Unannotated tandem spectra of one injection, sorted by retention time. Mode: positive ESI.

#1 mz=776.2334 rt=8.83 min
mz,intensity
147.0683,16
149.0449,19
191.0001,18
207.0327,54
223.0632,60
225.0439,23
267.0000,42
281.0523,46
282.0521,17
285.0142,28
299.0622,59
355.0711,63
356.0706,28
359.0280,16
371.1010,100
372.0994,37
429.0891,32
430.0897,22
445.1189,22
446.1178,13
447.1174,13
693.9902,25

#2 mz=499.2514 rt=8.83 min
mz,intensity
95.0430,24
123.0419,90
123.0810,56
137.0560,43
137.0962,25
163.1140,24
179.0712,34
181.0847,76
182.0932,26
195.1011,55
197.0763,24
223.0979,24
237.1116,36
251.0832,33
255.1208,28
297.1284,29
309.1625,28
351.1818,27
496.8287,27
497.2340,50
497.2802,44
499.2517,100

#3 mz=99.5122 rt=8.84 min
mz,intensity
78.0002,7
78.9996,23
79.9959,10
86.9406,3
88.0044,100
90.9430,5
96.9564,5
97.0100,24
98.0063,50

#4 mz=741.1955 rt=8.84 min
mz,intensity
147.0665,14
149.0445,23
207.0318,12
221.0848,20
225.0452,13
239.0967,13
281.0533,36
282.0533,9
299.0630,100
300.0634,24
301.0597,17
326.9656,13
355.0727,27
359.0293,37
360.0341,10
415.0403,17
416.0363,10
429.0898,27
430.0902,10
503.1034,25
504.1039,10
739.3781,11

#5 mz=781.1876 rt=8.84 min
mz,intensity
123.0425,17
149.0450,8
197.0776,13
211.0951,8
225.0440,15
282.0481,8
285.0098,10
299.0624,16
300.0668,9
301.0584,13
355.0716,17
356.0746,8
371.0991,9
372.1025,21
373.0981,13
403.1985,8
430.0944,10
446.1180,8
447.1315,8
693.9900,36
736.0345,9
781.1873,100

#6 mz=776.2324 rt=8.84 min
mz,intensity
149.0457,22
207.0331,70
223.0649,49
225.0442,32
248.9892,18
250.9705,21
267.0027,52
267.9986,27
268.9789,20
281.0506,55
285.0109,23
299.0632,83
355.0688,83
356.0732,38
359.0331,20
371.1030,100
372.1050,34
373.1048,26
429.0891,32
430.0956,19
445.1232,52
693.9853,48

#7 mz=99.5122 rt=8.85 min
mz,intensity
79.0005,35
83.0818,23
83.9944,12
87.0042,9
88.0039,84
89.0035,20
90.0078,13
91.0100,23
96.0101,33
97.0110,100
97.9997,30

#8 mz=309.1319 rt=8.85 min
mz,intensity
81.0716,5
97.0624,8
111.0442,7
111.0801,4
116.9880,5
123.0391,13
163.0781,4
169.0487,8
179.0672,8
181.0844,12
195.0974,7
207.1016,6
221.1192,7
237.1066,4
249.1434,7
251.0887,7
251.1220,9
289.1316,5
307.1525,16
307.1863,7
307.2210,10
309.1342,100

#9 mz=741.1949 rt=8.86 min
mz,intensity
123.0412,49
137.0598,41
147.0679,32
149.0449,62
167.0617,33
197.0747,32
207.0302,35
209.0797,28
223.0962,46
225.0417,30
239.0943,50
255.1201,34
265.0223,34
281.0515,59
283.0516,29
299.0643,100
329.1580,34
359.0269,38
415.0378,43
429.0867,64
503.1059,45
504.1128,32

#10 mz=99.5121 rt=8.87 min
mz,intensity
77.9971,13
78.9998,9
82.9950,12
83.0848,11
83.9921,15
88.0042,100
89.0023,22
96.0099,11
97.0089,54
97.9991,11

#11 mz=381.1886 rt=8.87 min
mz,intensity
85.1040,21
123.0399,35
125.0216,20
136.0508,19
137.0593,35
163.1138,17
165.0930,16
181.0808,16
193.0871,22
194.0888,16
209.0774,26
223.0938,19
251.1263,26
253.1079,31
295.1540,16
319.2236,16
340.3567,23
363.2832,20
379.1717,42
379.2151,28
379.2469,20
381.1921,100

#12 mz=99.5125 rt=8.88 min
mz,intensity
78.9986,39
79.9957,21
80.9711,6
83.0893,8
87.0013,20
88.0050,99
88.0619,4
89.0029,55
93.0023,19
97.0089,100
98.0062,30

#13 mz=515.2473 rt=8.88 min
mz,intensity
123.0407,100
137.0566,24
139.0709,25
181.0846,39
191.1796,16
193.1206,21
211.0892,20
223.0992,17
237.1069,30
239.1239,18
253.1494,27
255.1173,29
267.1182,20
269.1336,16
283.2615,17
381.8013,17
387.1912,18
512.5115,95
513.2391,28
513.2700,33
513.5046,33
515.2492,65

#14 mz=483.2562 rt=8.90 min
mz,intensity
81.0691,47
121.0647,50
123.0427,96
125.0954,29
137.0581,74
138.0621,30
141.0580,37
179.0687,41
179.1043,35
181.0819,80
193.0837,53
195.1007,40
197.0793,78
223.0950,35
237.1200,50
251.0865,30
281.1014,40
283.1157,31
295.1491,54
481.1885,45
481.2501,71
483.2515,100

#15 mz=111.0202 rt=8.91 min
mz,intensity
77.9977,9
78.9986,39
79.9969,14
83.9964,18
87.0035,36
88.0042,100
89.0012,22
93.0018,4
94.0002,3
96.0097,8
97.0093,100
98.0022,29
99.0106,6
100.0126,32
106.0151,31
107.0128,12
109.0193,10

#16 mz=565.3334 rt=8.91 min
mz,intensity
121.0628,7
123.0411,10
125.0216,6
137.0574,15
151.0735,7
153.0529,9
181.0867,8
193.0867,13
195.1014,10
223.0314,8
255.1248,7
271.1227,6
277.0985,7
282.2771,6
295.1217,7
327.1461,10
327.3347,12
329.1398,8
545.4604,8
563.2701,12
563.3679,11
565.3392,100

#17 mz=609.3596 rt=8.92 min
mz,intensity
81.0687,6
109.0974,6
123.0416,36
125.0938,6
137.0555,16
195.1001,14
197.0794,6
223.0569,6
223.0911,9
253.1073,6
267.1193,6
271.1093,8
295.1505,9
305.1682,6
323.1445,7
327.1394,11
347.2799,7
365.2042,7
385.1801,8
606.5882,6
607.2895,10
609.3599,100

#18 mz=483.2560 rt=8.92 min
mz,intensity
95.0093,12
123.0412,100
123.0806,11
139.0767,14
140.1541,11
153.1240,13
165.0510,15
171.0042,13
181.0814,45
209.0802,16
215.1814,14
237.1131,23
239.0970,11
251.1263,15
255.1128,11
279.1237,14
325.1676,14
407.2003,12
440.3046,11
481.2405,27
481.5122,13
483.2559,27

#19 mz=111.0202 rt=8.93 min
mz,intensity
77.9992,4
78.9990,39
79.9963,7
83.9967,10
87.0042,30
88.0042,100
89.0022,35
96.0095,10
97.0098,79
98.0043,33
100.0127,12
101.0139,4
106.0146,16
107.0147,8
109.0193,11

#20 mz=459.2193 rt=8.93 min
mz,intensity
81.0708,18
100.0497,19
113.0575,34
123.0420,100
123.0796,46
125.0601,23
137.0590,42
137.0959,22
138.0582,20
183.0690,28
193.0810,26
195.1047,38
197.0793,25
237.1119,35
253.1035,29
255.1179,29
269.1400,34
311.1437,20
329.1702,30
341.1643,23
457.2153,47
459.2236,68

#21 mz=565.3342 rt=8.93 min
mz,intensity
81.0689,10
97.0994,9
109.0999,9
123.0423,17
123.1151,13
138.0571,8
181.0869,8
207.1038,9
227.0928,11
235.1298,10
237.1465,8
251.1255,9
253.1080,8
263.1262,9
277.1382,8
310.3076,13
325.1238,9
413.1909,9
563.3067,10
563.3981,9
563.4707,10
565.3363,100

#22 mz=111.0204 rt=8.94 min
mz,intensity
77.9981,10
78.9986,38
79.9973,9
82.9958,5
83.9973,6
87.0037,24
88.0042,100
89.0024,28
93.0018,5
96.0074,7
97.0096,76
98.0060,37
98.9619,4
98.9984,6
100.0130,17
101.0110,4
106.0147,16
107.0118,6
109.0202,10
111.0226,3

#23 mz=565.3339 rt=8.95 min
mz,intensity
99.0431,11
115.0741,6
123.0415,10
125.0617,7
137.0964,9
138.1314,5
191.0118,6
197.0773,5
209.0780,8
279.1538,5
281.1451,9
282.2801,14
293.1360,8
295.1108,6
310.3068,8
323.1406,5
325.1573,8
339.1792,6
432.0014,5
563.2605,10
563.3716,8
565.3354,100

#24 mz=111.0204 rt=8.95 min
mz,intensity
77.9980,7
78.9990,30
79.9969,10
83.9963,10
87.0039,27
88.0039,100
89.0019,22
91.0086,6
93.0014,5
96.0077,5
97.0091,91
98.0040,25
98.9980,5
99.0080,5
100.0128,18
101.0110,4
106.0153,32
107.0133,9
109.0180,16

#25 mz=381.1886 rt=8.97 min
mz,intensity
111.0835,16
111.1147,17
123.0419,53
123.0824,14
125.0182,21
153.0505,16
179.0627,15
181.0836,18
183.0642,27
193.0836,19
195.0966,17
210.0820,19
223.0952,14
237.1108,17
251.0954,22
293.1747,16
321.1708,25
379.1347,33
379.1741,24
379.2066,38
379.2425,21
381.1896,100

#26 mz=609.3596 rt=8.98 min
mz,intensity
123.0420,12
123.0789,5
153.0470,6
155.1097,5
197.0804,5
221.1134,5
223.0943,7
253.1130,5
263.1284,4
266.1531,5
271.1223,5
293.1702,7
309.1674,6
311.1440,5
349.1732,5
367.1727,5
493.2269,5
549.3770,5
607.2751,6
607.3155,8
607.4249,5
609.3600,100

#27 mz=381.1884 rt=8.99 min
mz,intensity
83.0129,21
113.0667,30
123.0413,95
123.0819,48
137.0558,51
137.0950,21
153.0511,30
163.0768,33
191.0608,23
193.0854,100
207.1022,25
223.0891,48
234.1197,21
249.1115,25
249.1852,32
251.1249,40
291.1940,27
293.1763,25
320.1561,22
379.1688,34
379.2145,54
381.1933,99

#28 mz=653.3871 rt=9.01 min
mz,intensity
123.0405,18
123.0782,7
125.0199,6
137.0057,6
137.0638,8
167.0650,6
179.0688,10
181.0812,10
193.0871,6
209.0763,9
223.0973,8
251.0942,9
251.1183,7
255.1199,8
277.1402,8
307.1487,5
329.1573,14
341.1587,5
367.2058,5
383.1659,5
651.3305,9
653.3878,100

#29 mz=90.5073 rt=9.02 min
mz,intensity
78.0007,8
78.9978,45
79.9997,6
87.0104,7
88.0045,100

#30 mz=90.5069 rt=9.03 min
mz,intensity
77.9952,5
78.9061,7
78.9984,17
79.9994,10
81.9368,7
86.9424,5
87.0056,17
88.0042,100
88.9977,6

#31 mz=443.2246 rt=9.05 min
mz,intensity
99.0443,22
109.0999,16
121.0610,16
123.0407,100
135.0447,15
137.0545,27
139.0710,24
181.0833,22
183.0607,16
195.1030,22
197.0779,30
215.1380,16
235.1335,22
255.1306,17
267.1269,19
271.1158,18
283.1100,19
327.1769,17
367.1674,16
441.2066,46
441.2406,23
443.2271,73

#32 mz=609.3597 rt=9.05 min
mz,intensity
83.0494,6
123.0412,18
123.0784,6
137.0551,9
137.1326,7
151.0753,8
163.0737,12
183.0621,7
235.1346,11
237.1439,6
251.1228,8
267.1293,8
269.1418,7
307.1505,7
309.1689,6
313.1196,7
353.1954,7
361.1286,6
564.3630,10
607.2900,23
607.3858,6
609.3653,100

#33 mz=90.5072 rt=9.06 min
mz,intensity
77.9988,20
78.9984,19
80.0021,12
83.9385,5
84.9940,7
87.0063,32
88.0038,100

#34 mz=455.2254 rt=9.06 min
mz,intensity
97.0657,29
109.1001,21
123.0414,100
123.0803,47
137.0578,43
157.0855,19
163.0729,23
171.0996,20
193.0887,35
195.0996,22
207.0993,21
209.0738,40
211.0926,20
221.1203,31
267.1172,31
268.2972,28
279.1890,23
309.1320,26
381.8229,22
437.4139,24
453.2070,24
455.2233,64

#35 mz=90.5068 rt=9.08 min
mz,intensity
78.9993,100
82.9931,17
87.0050,32
88.0040,98
89.0006,22

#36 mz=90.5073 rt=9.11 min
mz,intensity
79.0003,17
79.9967,15
87.0030,7
88.0039,100
88.0782,8
89.0024,33

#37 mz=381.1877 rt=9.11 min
mz,intensity
80.0220,22
97.0641,15
119.0864,15
123.0407,71
123.0797,25
135.0750,21
137.0554,16
137.0978,20
163.0764,15
165.0597,16
177.1223,16
179.1041,21
205.1182,15
223.0962,16
251.0862,24
265.1407,23
297.0933,15
309.1377,20
311.1487,27
379.1791,31
379.2106,20
381.1901,100

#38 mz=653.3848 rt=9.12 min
mz,intensity
99.0420,9
118.0899,10
124.1193,9
137.0564,8
195.1043,9
197.0779,10
209.0720,9
217.1184,7
221.0723,8
255.1192,9
281.0987,8
307.1504,7
313.1625,10
323.1393,7
329.1509,19
351.1765,8
650.4059,7
650.4511,7
651.2622,7
651.3450,15
651.4023,10
653.3893,100

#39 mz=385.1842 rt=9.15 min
mz,intensity
97.0650,33
99.0479,27
101.0613,29
121.0614,39
121.1019,22
123.0418,78
123.0770,24
125.0199,20
137.0596,89
165.0575,22
177.0851,20
181.0860,30
183.0619,20
195.0979,23
197.0867,21
255.1220,76
256.1208,30
309.1334,21
383.1686,29
383.2123,33
383.4089,62
385.1830,100

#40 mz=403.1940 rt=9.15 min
mz,intensity
95.0882,26
97.0657,18
109.1026,25
113.0590,16
123.0419,64
123.1191,26
137.0576,65
179.0696,20
197.0758,49
198.0788,23
211.0954,35
225.0738,17
229.0903,21
255.1170,21
269.1371,18
271.1206,30
282.1841,16
311.1515,22
329.1662,50
401.1996,37
401.2986,21
403.1927,100

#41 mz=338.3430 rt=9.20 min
mz,intensity
83.0855,35
95.0436,38
111.1183,49
121.0602,34
123.0741,22
137.0613,33
153.0533,25
164.0813,22
195.0959,27
209.0774,50
235.0955,29
237.1113,30
251.0843,25
263.1580,22
263.2612,26
277.1482,23
278.1494,36
280.1213,22
285.1187,22
303.1557,23
321.3257,33
338.3470,100

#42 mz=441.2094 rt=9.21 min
mz,intensity
99.0420,24
101.0549,20
111.0796,30
121.0999,19
123.0418,100
137.0555,24
165.0502,19
181.0838,23
193.0903,22
195.0989,23
197.0782,35
223.0948,28
237.1117,39
239.0895,18
251.1273,30
255.1232,26
311.1435,18
367.1698,19
369.1896,26
439.1906,29
439.2283,55
441.2125,65

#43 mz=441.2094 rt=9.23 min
mz,intensity
95.0871,23
99.0814,22
121.0621,29
123.0401,35
123.0795,18
137.0571,58
139.0753,24
164.0797,26
165.0883,18
177.0888,32
181.0837,20
183.0623,18
197.0765,31
235.1290,19
237.1105,40
251.1274,33
255.1229,23
295.1462,29
309.1337,23
311.1414,35
439.2256,34
441.2119,100

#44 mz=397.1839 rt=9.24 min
mz,intensity
80.0242,25
113.0601,33
123.0389,28
125.0618,28
153.0511,30
165.0836,25
167.1085,27
177.0908,29
195.1012,28
199.0728,34
209.0799,57
235.1269,31
237.1139,27
265.1368,33
267.1230,41
269.1301,29
277.1769,27
395.1697,44
395.1988,80
395.2438,27
395.3513,65
397.1819,100

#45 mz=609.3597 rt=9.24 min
mz,intensity
99.0416,9
113.0552,5
115.0769,4
123.0448,8
123.0795,10
165.0570,4
179.0672,5
181.0831,8
193.0898,5
197.0782,6
200.0010,4
209.0237,4
211.0937,6
237.1099,14
255.1184,5
277.1385,5
319.2228,4
337.1312,6
606.2905,8
607.3303,11
607.4216,6
609.3594,100

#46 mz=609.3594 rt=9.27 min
mz,intensity
97.0648,7
109.1017,8
111.1161,9
113.0584,14
123.0422,12
125.0966,6
137.0553,7
153.0510,7
155.1099,7
181.0853,10
193.0831,10
211.0900,6
237.1099,8
271.1193,7
287.1018,7
305.1364,8
323.1530,7
365.2014,9
369.1887,7
371.0956,6
607.3110,15
609.3641,100

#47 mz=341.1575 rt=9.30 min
mz,intensity
86.0600,27
97.0656,42
101.0604,16
109.1037,15
111.1183,17
113.0596,19
121.1012,18
123.0807,19
123.1182,22
137.0587,37
155.1095,15
169.0457,16
183.0590,19
199.1497,16
239.1277,27
255.1206,25
303.2805,19
321.2033,15
339.1428,29
339.1765,27
339.3641,16
341.1626,100

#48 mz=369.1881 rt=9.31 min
mz,intensity
80.0225,37
108.0570,15
113.0615,27
123.0421,88
135.0827,19
177.0887,18
179.1009,21
181.0848,23
183.0661,34
191.0738,21
197.0810,19
209.0774,21
221.1165,17
223.0914,19
235.1334,15
237.1089,27
255.1192,26
285.0130,15
295.1530,24
355.0700,15
367.1679,56
369.1894,100

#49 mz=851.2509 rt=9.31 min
mz,intensity
147.0649,24
149.0454,28
207.0323,56
223.0640,36
225.0435,37
265.0186,18
266.9997,60
281.0526,60
285.0092,46
297.0846,22
299.0631,57
341.0209,18
355.0697,100
356.0733,40
359.0294,25
371.1014,99
372.1041,42
373.0988,27
429.0892,30
445.1208,35
808.0005,99
809.0040,26

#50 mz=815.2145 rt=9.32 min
mz,intensity
123.0403,13
147.0662,20
148.0663,8
149.0455,24
207.0348,22
221.0879,11
222.0856,11
225.0437,23
239.0987,24
266.9979,14
281.0516,30
282.0504,10
285.0086,17
299.0623,38
300.0583,8
341.0168,10
355.0709,100
356.0701,27
357.0674,15
359.0294,10
415.0388,10
429.0866,17

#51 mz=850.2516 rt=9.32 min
mz,intensity
149.0451,11
207.0328,23
223.0645,28
225.0442,29
266.9995,28
281.0513,24
285.0116,25
297.0848,21
299.0621,29
355.0721,58
356.0726,17
359.0318,20
360.0318,11
371.1017,100
372.1034,30
373.1002,15
429.0923,20
430.0914,12
445.1206,39
446.1205,17
808.0017,75
809.0073,13

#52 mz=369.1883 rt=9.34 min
mz,intensity
91.0565,16
111.0799,20
123.0414,41
123.1174,19
135.0793,35
137.0611,20
137.0907,18
139.0350,20
165.0879,22
167.1086,19
177.0883,20
179.1009,17
197.0795,27
209.0784,19
235.1268,15
237.1107,32
238.1096,19
242.0321,17
293.1734,18
355.0737,22
367.1759,65
369.1930,100

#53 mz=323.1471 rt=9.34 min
mz,intensity
101.0625,10
108.0539,12
123.0810,20
141.0897,12
151.0358,12
165.0511,20
179.1055,11
191.0685,18
209.0767,27
215.8884,14
217.1236,11
220.8713,10
233.9029,10
261.8904,10
263.1542,14
265.1115,16
279.1870,10
305.1767,10
321.1291,13
321.1641,20
321.2444,11
323.1460,100

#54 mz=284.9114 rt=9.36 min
mz,intensity
85.0284,42
97.0657,53
113.0575,31
120.0549,33
123.0783,38
126.0971,52
130.0759,34
133.1027,32
139.0750,100
149.0964,68
167.0774,42
192.8744,34
202.8706,61
210.8798,32
213.1124,32
228.8992,34
229.0378,32
243.8864,66
245.8783,80
261.8967,48
280.9180,34
283.1129,46

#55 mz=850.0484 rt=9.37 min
mz,intensity
123.0414,10
123.0815,5
149.0436,5
209.0754,6
225.0419,6
228.9106,7
232.9240,5
236.9588,6
245.9388,12
281.0502,6
299.0681,6
299.9310,7
311.1444,5
317.9481,5
355.0708,10
371.1031,11
543.9587,6
655.9775,7
675.9807,9
808.0025,100
809.0007,18
850.0493,12

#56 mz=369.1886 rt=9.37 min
mz,intensity
83.0830,20
95.0880,14
97.0626,14
112.0804,12
121.1005,21
123.0410,36
125.0235,11
137.0577,30
138.0587,12
139.0723,11
165.0532,16
165.0874,12
177.0853,31
181.0825,27
183.0643,11
191.1455,17
193.0853,12
221.1203,11
237.1094,22
295.1520,21
367.2043,24
369.1887,100

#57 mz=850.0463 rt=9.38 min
mz,intensity
95.0843,4
167.9347,5
175.9863,5
209.0837,5
221.1182,5
227.9265,12
245.9371,7
246.9206,6
248.9165,4
255.1221,5
285.0059,6
299.9295,7
355.0742,5
371.1059,10
372.1085,5
445.1440,6
675.9523,5
675.9820,7
807.9995,100
809.0140,15
847.4153,5
850.0359,10

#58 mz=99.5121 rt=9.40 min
mz,intensity
78.9987,36
82.9967,14
83.9396,15
83.9967,34
88.0040,88
90.9470,14
93.0011,10
93.0482,12
93.9978,12
96.0100,22
97.0087,100
98.0061,16

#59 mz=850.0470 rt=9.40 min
mz,intensity
123.0415,6
123.0787,6
161.0999,4
175.9846,4
207.0316,7
227.9282,8
228.9081,4
245.9375,7
246.9195,4
267.0007,5
355.0739,6
371.1104,9
415.1914,4
429.0894,5
471.9525,5
543.9569,11
655.9872,5
675.9696,11
808.0037,100
809.0100,18
809.9997,6
850.0442,19

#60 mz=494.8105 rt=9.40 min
mz,intensity
123.0417,74
137.0596,21
172.8624,23
179.0648,24
223.1019,23
265.7893,22
267.1233,34
274.8034,29
277.1403,22
281.1414,33
291.1550,27
309.1628,30
318.7947,29
323.1497,24
367.1734,22
375.2175,29
381.8055,44
426.8087,26
469.7999,22
489.8037,100
493.2320,38
493.2852,45

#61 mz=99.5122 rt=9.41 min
mz,intensity
79.0005,19
83.9963,19
87.0041,9
88.0041,100
89.0029,30
92.9552,4
93.0031,11
97.0095,95
98.0018,22

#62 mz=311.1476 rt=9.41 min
mz,intensity
97.0660,28
101.0609,14
109.1043,14
111.0800,17
111.1183,15
123.0419,40
123.0794,18
125.0950,19
137.0597,20
138.0620,16
153.0540,19
157.0890,16
163.0728,30
179.1081,22
181.0864,75
193.0840,17
195.1063,15
207.1762,17
235.0944,24
309.1318,100
309.1635,42
311.1444,76

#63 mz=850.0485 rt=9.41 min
mz,intensity
123.0409,11
166.0261,4
175.9845,5
191.9747,5
195.0992,4
225.9360,5
227.9283,15
229.9233,5
245.9365,10
299.9246,5
327.1418,5
355.0714,6
359.0276,6
371.1043,8
429.0942,5
445.1231,5
563.9688,6
675.9772,9
807.9983,100
809.0013,18
809.0619,6
850.0527,11

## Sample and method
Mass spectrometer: maXis
Method: maXis
Run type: blank
Title: UCSF E lenta cultures of 30 isolates
